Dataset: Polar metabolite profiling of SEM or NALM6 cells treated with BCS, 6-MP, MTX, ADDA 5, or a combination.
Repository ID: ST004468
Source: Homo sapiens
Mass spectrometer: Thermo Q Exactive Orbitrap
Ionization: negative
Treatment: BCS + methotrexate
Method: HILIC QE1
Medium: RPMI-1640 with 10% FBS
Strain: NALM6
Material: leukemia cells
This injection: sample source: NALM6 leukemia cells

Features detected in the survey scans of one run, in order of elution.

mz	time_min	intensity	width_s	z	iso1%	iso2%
248.974	0.16	2.5e6	7	1	2	-
146.966	0.16	4.4e5	7	-	-	-
85.004	0.33	1.2e6	28	-	-	-
105.019	0.35	2.0e6	19	-	-	-
76.988	0.35	1.8e6	6	-	-	-
80.965	0.35	9.6e5	13	-	-	-
122.025	0.35	7.2e5	7	-	-	-
73.017	0.48	3.4e6	83	-	-	-
76.988	0.48	1.9e6	7	-	-	-
174.017	0.48	6.0e5	28	-	-	-
146.966	0.55	5.6e5	16	-	-	-
257.982	0.65	8.8e5	4	1	13	-
76.988	0.78	1.6e6	21	-	-	-
129.020	0.83	1.1e6	51	-	-	-
103.004	0.95	6.9e5	30	-	-	-
129.020	1.03	1.1e6	13	-	-	-
94.981	1.33	4.1e6	42	-	-	-
80.965	1.33	1.7e6	53	-	-	-
115.004	1.63	9.9e5	44	-	-	-
172.958	1.73	4.8e5	77	-	-	-
128.035	1.76	4.2e6	105	-	-	-
85.004	1.79	1.4e6	150	-	-	-
88.004	1.84	1.1e6	100	-	-	-
135.030	1.87	2.6e6	21	-	-	-
834.531	1.87	1.1e6	10	1	48	-
810.531	1.87	1.1e6	10	-	-	-
884.539	1.87	9.5e5	10	-	-	-
836.545	1.87	7.7e5	10	1	55	-
819.521	1.87	6.4e5	11	1	51	-
166.054	1.92	6.7e5	18	-	-	-
245.972	1.95	6.0e6	6	1	8	-
325.185	1.95	5.2e6	5	1	17	-
654.304	1.95	4.5e6	4	1	28	-
485.993	1.95	4.3e6	5	1	19	-
379.032	1.95	4.0e6	11	-	-	-
438.992	1.95	3.6e6	5	1	19	-
311.169	1.95	3.5e6	5	1	13	-
788.547	1.95	3.2e6	11	-	-	-
766.541	1.95	3.0e6	8	1	42	-
484.306	1.95	2.9e6	4	1	36	-
423.027	1.95	2.8e6	12	-	-	-
394.007	1.95	2.8e6	6	-	-	-
265.148	1.95	2.7e6	5	1	11	-
410.002	1.95	2.6e6	5	-	-	-
248.080	1.95	2.3e6	5	2	29	-
154.981	1.95	2.2e6	13	-	-	-
289.998	1.95	2.0e6	6	-	-	-
297.154	1.95	1.8e6	4	-	-	-
883.536	1.95	1.7e6	10	-	-	-
378.974	1.95	1.7e6	6	-	-	-
815.029	1.95	1.7e6	6	-	-	-
722.515	1.95	1.4e6	13	-	-	-
339.201	1.95	1.4e6	6	1	20	-
269.249	1.95	1.3e6	5	-	-	-
363.978	1.95	1.2e6	6	-	-	-
846.588	1.95	1.2e6	11	-	-	-
422.959	1.95	1.1e6	5	-	-	-
242.176	1.95	1.0e6	6	-	-	-
870.588	1.95	1.0e6	5	-	-	-
534.304	1.95	9.5e5	4	-	-	-
434.309	1.95	9.1e5	4	-	-	-
151.981	1.95	9.1e5	11	-	-	-
312.291	1.95	9.0e5	4	-	-	-
764.525	1.95	9.0e5	6	-	-	-
181.992	1.95	8.6e5	11	-	-	-
261.967	1.95	8.4e5	4	-	-	-
410.979	1.95	8.3e5	12	-	-	-
138.986	1.95	8.1e5	13	-	-	-
318.980	1.95	7.7e5	4	-	-	-
760.515	1.95	7.1e5	10	-	-	-
233.972	1.95	7.1e5	5	-	-	-
303.233	1.95	7.0e5	6	-	-	-
626.272	1.95	6.7e5	4	1	32	-
287.983	1.95	6.4e5	5	-	-	-
857.520	1.95	6.3e5	10	1	63	-
379.204	1.95	5.8e5	6	-	-	-
225.011	1.95	5.8e5	6	-	-	-
456.275	1.95	5.5e5	5	-	-	-
81.046	1.95	5.5e5	22	-	-	-
396.003	1.95	4.9e5	8	-	-	-
790.553	1.95	4.8e5	10	-	-	-
298.943	1.95	4.5e5	6	-	-	-
282.281	1.95	4.5e5	4	-	-	-
473.283	1.95	4.4e5	5	-	-	-
666.017	1.95	4.3e5	6	-	-	-
396.961	1.95	4.3e5	19	-	-	-
100.986	1.95	4.2e5	19	-	-	-
224.003	1.97	1.9e6	5	-	-	-
268.983	1.97	9.8e5	4	-	-	-
169.992	1.98	6.5e6	13	-	-	-
454.969	1.98	6.3e6	5	1	23	13
394.966	1.98	6.2e6	12	-	-	-
265.029	1.98	6.0e6	4	1	14	5
275.980	1.98	4.5e6	5	-	-	-
276.988	1.98	4.0e6	6	1	10	11
152.989	1.98	4.0e6	13	-	-	-
447.135	1.98	3.5e6	5	1	26	-
180.013	1.98	3.4e6	10	-	-	-
260.993	1.98	2.7e6	5	-	-	-
420.034	1.98	2.4e6	4	1	20	-
281.249	1.98	2.2e6	5	1	16	-
277.181	1.98	2.2e6	10	1	21	-
259.985	1.98	2.1e6	5	-	-	-
227.202	1.98	1.7e6	5	-	-	-
279.160	1.98	1.7e6	5	1	19	-
388.061	1.98	1.5e6	4	-	-	-
482.255	1.98	1.3e6	6	2	86	-
506.979	1.98	1.3e6	12	-	-	-
168.984	1.98	1.3e6	13	-	-	-
337.013	1.98	1.2e6	5	-	-	-
341.061	1.98	1.1e6	4	-	-	-
395.001	1.98	1.0e6	6	-	-	-
290.991	1.98	1.0e6	5	1	25	-
241.218	1.98	9.4e5	8	-	-	-
201.982	1.98	9.2e5	11	-	-	-
416.948	1.98	9.1e5	5	-	-	-
382.998	1.98	8.9e5	11	-	-	-
305.019	1.98	7.6e5	11	-	-	-
105.751	1.98	7.4e5	10	-	-	-
269.213	1.98	7.0e5	10	-	-	-
253.218	1.98	6.9e5	6	-	-	-
334.002	1.98	6.7e5	6	-	-	-
257.990	1.98	6.6e5	7	-	-	-
426.988	1.98	6.2e5	5	-	-	-
198.005	1.98	6.1e5	19	-	-	-
284.260	1.98	5.5e5	6	-	-	-
297.244	1.98	5.2e5	5	-	-	-
289.024	1.98	4.5e5	6	-	-	-
391.025	2.00	2.4e6	7	1	20	-
682.013	2.00	2.3e6	4	1	26	10
310.175	2.00	1.3e6	10	-	-	-
698.008	2.00	1.1e6	6	-	-	-
80.965	2.00	2.5e6	24	-	-	-
166.015	2.00	1.0e6	71	-	-	-
229.977	2.00	7.1e5	6	-	-	-
96.960	2.00	6.6e5	6	-	-	-
224.003	2.03	1.6e6	7	-	-	-
123.999	2.06	2.1e6	13	-	-	-
199.171	2.06	2.0e6	11	-	-	-
212.002	2.06	1.6e6	5	-	-	-
106.041	2.06	1.6e6	11	-	-	-
185.155	2.06	1.2e6	8	-	-	-
122.991	2.06	7.8e5	5	-	-	-
309.171	2.08	6.7e6	10	-	-	-
333.092	2.08	6.1e6	3	1	19	-
171.139	2.08	5.5e6	6	-	-	-
138.002	2.08	5.3e6	6	-	-	-
408.981	2.08	3.5e6	11	1	12	-
456.975	2.08	3.1e6	3	1	18	38
682.013	2.08	2.7e6	4	1	25	-
289.102	2.08	2.7e6	5	1	13	-
289.998	2.08	2.0e6	3	-	-	-
349.978	2.08	2.0e6	6	-	-	-
393.023	2.08	1.9e6	5	1	25	-
193.008	2.08	1.9e6	13	-	-	-
410.997	2.08	1.8e6	6	1	32	-
255.114	2.08	1.7e6	4	1	14	-
334.032	2.08	1.7e6	5	-	-	-
332.071	2.08	1.6e6	5	-	-	-
239.060	2.08	1.6e6	3	-	-	-
229.959	2.08	1.6e6	3	-	-	-
500.279	2.08	1.5e6	4	1	25	-
269.140	2.08	1.5e6	6	-	-	-
654.304	2.08	1.4e6	5	1	27	-
239.129	2.08	1.2e6	8	-	-	-
350.985	2.08	1.2e6	2	-	-	-
498.290	2.08	1.1e6	4	1	16	-
223.029	2.08	1.1e6	3	-	-	-
575.996	2.08	1.0e6	4	-	-	-
503.974	2.08	1.0e6	4	1	27	-
270.208	2.08	9.5e5	4	-	-	-
528.274	2.08	9.4e5	4	1	15	-
289.981	2.08	9.0e5	5	-	-	-
332.975	2.08	8.7e5	4	-	-	-
639.900	2.08	8.6e5	4	-	-	-
395.969	2.08	8.3e5	19	-	-	-
305.993	2.08	8.1e5	3	-	-	-
332.985	2.08	7.9e5	4	-	-	-
354.102	2.08	7.6e5	6	-	-	-
227.166	2.08	7.6e5	3	-	-	-
213.150	2.08	7.2e5	6	-	-	-
201.113	2.08	7.2e5	5	-	-	-
325.166	2.08	7.1e5	4	-	-	-
321.002	2.08	7.0e5	5	-	-	-
251.484	2.08	6.8e5	4	-	-	-
253.145	2.08	6.7e5	3	-	-	-
300.045	2.08	6.3e5	5	-	-	-
271.228	2.08	6.3e5	11	-	-	-
295.155	2.08	6.3e5	6	-	-	-
551.958	2.08	5.8e5	4	-	-	-
322.981	2.08	5.8e5	3	-	-	-
318.998	2.08	5.7e5	11	-	-	-
249.150	2.08	5.6e5	8	-	-	-
205.160	2.08	5.6e5	6	-	-	-
604.327	2.08	5.4e5	6	1	18	-
376.974	2.08	5.3e5	3	-	-	-
297.100	2.08	5.3e5	3	-	-	-
223.134	2.08	4.9e5	6	-	-	-
233.057	2.08	4.7e5	6	-	-	-
236.106	2.08	4.6e5	13	-	-	-
